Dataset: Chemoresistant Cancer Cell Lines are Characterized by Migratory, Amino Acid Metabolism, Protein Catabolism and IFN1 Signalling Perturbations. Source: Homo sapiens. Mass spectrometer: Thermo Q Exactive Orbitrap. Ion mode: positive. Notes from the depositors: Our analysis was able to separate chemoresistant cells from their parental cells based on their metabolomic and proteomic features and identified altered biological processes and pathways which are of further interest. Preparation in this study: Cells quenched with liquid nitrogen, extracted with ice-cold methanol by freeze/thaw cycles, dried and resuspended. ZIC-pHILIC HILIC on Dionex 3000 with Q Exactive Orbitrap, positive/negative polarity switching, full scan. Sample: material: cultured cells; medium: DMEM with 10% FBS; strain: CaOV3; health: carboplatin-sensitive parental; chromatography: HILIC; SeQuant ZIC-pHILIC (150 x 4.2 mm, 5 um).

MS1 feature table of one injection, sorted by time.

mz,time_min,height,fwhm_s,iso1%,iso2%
86.0963,9.76,2.6e6,5,-,-
120.0453,9.76,2.4e6,19,-,-
121.0649,9.76,2.1e6,19,-,-
257.0168,9.76,1.7e6,7,-,-
121.0776,9.77,3.2e6,20,-,-
228.0084,9.77,2.0e6,15,-,-
167.1133,9.77,1.9e6,11,-,-
120.0666,9.79,6.0e6,5,-,-
120.0998,9.79,3.0e6,13,-,-
453.8454,9.79,1.8e6,5,-,-
701.4906,9.79,1.5e6,6,-,-
166.1462,9.80,5.5e6,14,-,-
214.1002,9.80,1.4e6,18,-,-
599.4017,9.82,1.8e6,24,-,-
144.1023,9.84,4.3e6,14,-,-
210.0502,9.84,1.7e6,15,-,-
156.0771,9.85,2.1e6,40,-,-
123.9645,9.85,1.7e6,59,-,-
504.7096,9.85,1.0e6,19,-,-
384.1767,9.87,1.9e6,31,-,-
162.0761,9.88,5.4e6,19,-,-
166.0254,9.88,2.4e6,7,-,-
353.1475,9.88,1.8e6,15,-,-
144.9732,9.88,1.5e6,7,-,-
144.0659,9.88,1.2e6,17,-,-
203.1031,9.90,1.1e6,11,-,-
114.0552,9.91,5.6e6,15,-,-
455.3495,9.91,2.0e6,22,-,-
787.6008,9.91,1.4e6,27,-,-
374.0331,9.91,1.1e6,9,-,-
341.7635,9.91,1.0e6,18,-,-
285.8166,9.91,9.5e5,11,-,-
104.0708,9.93,2.1e6,13,-,-
335.1059,9.93,1.9e6,9,-,-
281.8206,9.93,1.4e6,21,-,-
170.0812,9.93,1.3e6,11,-,-
297.1808,9.93,1.0e6,20,-,-
144.9941,9.94,1.6e6,21,-,-
733.5556,9.94,1.1e6,13,-,-
283.8185,9.96,2.2e6,25,-,-
